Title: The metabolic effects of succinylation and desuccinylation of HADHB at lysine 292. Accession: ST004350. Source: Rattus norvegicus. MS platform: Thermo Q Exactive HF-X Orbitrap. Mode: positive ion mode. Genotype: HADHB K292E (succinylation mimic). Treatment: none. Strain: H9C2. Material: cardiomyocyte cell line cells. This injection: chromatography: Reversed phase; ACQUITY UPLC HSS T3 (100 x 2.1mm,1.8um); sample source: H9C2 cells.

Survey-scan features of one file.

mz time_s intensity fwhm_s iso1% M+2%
89.060 253 2.4e6 28 - -
110.065 253 1.9e6 7 - -
140.068 253 1.6e6 33 - -
528.309 253 8.6e5 6 - -
186.118 254 2.2e6 16 - -
659.826 254 1.7e6 16 - -
192.102 254 1.6e6 4 - -
216.196 254 1.5e6 7 - -
234.207 255 3.3e6 6 - -
659.899 255 1.5e6 4 - -
201.089 255 1.3e6 18 - -
313.026 255 8.4e5 7 - -
80.050 256 9.5e6 15 - -
621.568 256 1.6e6 16 - -
610.179 256 1.3e6 7 - -
290.143 256 7.0e6 4 17 -
238.089 256 6.6e6 4 - -
304.158 256 2.5e6 4 - -
278.989 256 2.1e6 5 - -
400.292 256 9.7e5 7 - -
83.066 256 9.2e5 8 - -
119.049 257 1.5e6 5 - -
433.240 257 1.1e6 4 - -
509.297 257 8.6e5 5 - -
183.138 259 1.2e6 14 - -
714.557 259 1.1e6 11 - -
225.042 259 3.8e6 5 - -
792.417 259 3.2e6 5 - -
881.660 259 2.4e6 6 - -
792.224 259 1.3e6 7 - -
182.031 259 1.2e6 12 - -
248.059 259 9.5e5 3 - -
792.623 260 4.1e6 6 - -
792.825 260 3.0e6 6 - -
163.112 260 1.4e6 8 - -
257.136 260 1.2e6 8 - -
740.961 260 9.0e5 4 - -
305.222 261 4.2e6 7 19 -
881.546 261 2.5e6 5 - -
933.282 261 1.9e6 8 - -
793.028 261 1.9e6 7 - -
150.091 261 1.1e6 5 - -
180.044 261 8.4e5 62 - -
209.038 262 1.9e6 4 - -
127.112 262 1.8e6 16 - -
127.076 262 1.0e6 47 - -
80.050 262 9.4e6 6 - -
216.160 262 2.7e6 5 - -
881.607 262 2.2e6 8 - -
637.365 262 2.1e6 7 62 -
714.722 262 1.6e6 13 - -
466.167 262 9.4e5 3 - -
448.211 263 2.1e6 11 - -
262.164 263 1.1e6 11 - -
910.923 263 1.0e6 5 74 -
218.121 264 3.2e6 5 - -
260.164 264 2.5e6 8 - -
198.148 264 2.0e6 4 - -
477.264 264 1.5e6 5 - -
524.175 264 1.2e6 5 - -
337.124 264 1.2e6 4 - -
882.380 264 9.9e5 4 - -
267.120 264 8.5e5 10 - -
177.127 265 2.3e6 6 - -
358.141 265 1.8e6 8 - -
340.158 265 2.2e6 4 - -
659.081 265 1.1e6 4 - -
166.106 265 8.8e5 4 - -
589.300 266 3.7e6 4 29 -
129.128 266 2.2e6 20 - -
611.280 266 2.1e6 4 - -
704.574 266 1.0e6 20 - -
83.055 266 8.5e5 11 - -
126.022 267 9.2e5 35 - -
198.005 268 4.7e6 6 - -
266.142 268 1.2e6 3 - -
741.719 269 1.0e6 5 - -
659.672 270 1.8e6 6 - -
309.228 270 1.3e6 7 - -
316.284 270 8.7e5 5 - -
835.253 271 2.7e6 5 - -
163.075 271 1.7e6 6 - -
210.021 271 1.2e6 4 - -
526.223 271 2.1e6 5 - -
187.065 271 1.7e6 7 - -
556.145 272 1.9e6 4 - -
130.123 272 1.0e6 4 - -
144.138 273 2.0e6 5 - -
239.126 273 1.4e6 7 - -
684.198 273 9.2e5 22 - -
419.316 273 8.2e5 25 - -
157.025 274 7.4e6 5 15 -
291.236 274 2.1e6 6 - -
149.036 274 1.4e6 5 - -
166.030 274 1.4e6 4 - -
177.538 274 1.4e6 4 - -
212.017 274 1.3e6 4 - -
80.050 274 9.2e6 15 8 -
835.305 274 3.7e6 7 - -
225.043 274 2.5e6 4 - -
165.011 274 2.2e6 5 - -
96.922 274 8.6e5 40 - -
171.150 275 3.3e6 15 - -
161.096 275 1.1e6 5 - -
95.050 277 1.9e6 7 - -
267.123 277 1.4e6 5 - -
243.157 277 1.2e6 4 - -
283.030 277 1.1e6 3 - -
340.232 277 1.0e6 3 - -
228.159 277 8.9e5 5 - -
556.231 277 2.1e6 4 - -
881.887 277 1.9e6 7 - -
172.170 278 1.2e6 13 - -
318.300 278 1.2e6 11 - -
324.180 278 8.3e5 6 - -
180.047 279 1.4e6 5 - -
209.118 279 1.1e6 5 - -
722.885 280 4.3e6 8 81 -
881.604 280 3.9e6 9 - -
173.086 280 1.5e6 7 - -
367.237 280 1.3e6 8 - -
295.152 280 9.4e5 11 - -
414.306 280 9.1e5 4 - -
318.174 280 1.2e6 5 - -
933.636 281 1.8e6 7 - -
714.641 281 1.0e6 6 - -
114.038 283 3.8e6 6 - -
357.087 283 3.7e6 5 - -
352.130 283 1.8e6 7 - -
835.150 283 2.8e6 7 - -
232.101 283 1.4e6 5 - -
458.331 283 9.7e5 3 - -
384.260 283 8.7e5 5 - -
177.127 284 2.3e6 7 - -
284.972 284 8.8e5 44 - -
145.065 284 8.6e5 10 - -
342.137 285 1.4e6 10 - -
269.175 286 8.4e5 7 - -
356.189 286 8.1e5 4 - -
169.086 286 1.5e6 7 - -
242.175 286 1.4e6 4 - -
853.680 287 1.8e6 5 - -
286.093 287 1.2e6 3 - -
853.185 287 1.0e6 8 - -
853.440 288 2.4e6 6 87 -
193.123 288 1.6e6 7 - -
281.137 288 8.6e5 16 - -
230.175 289 9.2e6 4 13 -
212.165 289 6.4e6 5 - -
835.422 289 1.6e6 5 - -
252.157 289 1.5e6 3 - -
755.758 289 1.3e6 6 - -
462.227 289 9.5e5 11 - -
659.826 289 8.9e5 7 - -
184.169 289 1.8e6 3 - -
157.122 289 1.8e6 5 - -
854.188 289 1.2e6 7 - -
287.049 289 1.1e6 4 - -
261.127 290 2.5e6 6 - -
793.448 290 1.6e6 6 - -
302.196 290 1.0e6 4 - -
209.202 290 9.1e5 8 - -
95.050 291 1.9e6 6 - -
616.234 291 1.0e6 3 - -
210.113 291 8.8e5 3 - -
236.957 292 1.2e6 106 - -
80.050 292 9.4e6 17 - -
933.456 292 1.0e6 4 - -
227.165 293 9.4e5 5 - -
621.315 293 9.0e5 15 - -
249.147 294 1.3e6 4 - -
297.137 294 8.5e5 10 - -
84.064 295 8.2e6 156 - -
232.137 295 3.1e6 6 - -
200.165 295 1.9e6 11 - -
191.143 295 1.1e6 10 - -
257.222 295 2.9e6 4 - -
198.186 295 2.2e6 4 - -
171.138 295 1.5e6 7 - -
238.177 295 1.4e6 3 - -
319.169 295 1.1e6 3 - -
181.159 295 1.1e6 3 - -
163.148 295 9.2e5 4 - -
558.250 296 4.0e6 4 23 -
526.223 296 1.2e6 4 - -
761.582 296 1.0e6 5 - -
222.185 297 1.1e6 6 - -
111.040 298 8.4e6 172 - -
340.158 298 3.4e6 4 - -
180.102 298 1.6e6 7 - -
123.041 298 1.3e6 219 - -
178.099 298 1.3e6 4 - -
257.259 298 1.0e6 9 - -
384.295 298 1.0e6 5 - -
290.268 299 3.0e6 8 - -
202.216 299 2.2e6 7 - -
546.193 299 1.5e6 5 - -
618.308 299 1.1e6 11 - -
159.117 300 2.3e6 4 - -
834.128 300 1.3e6 3 - -
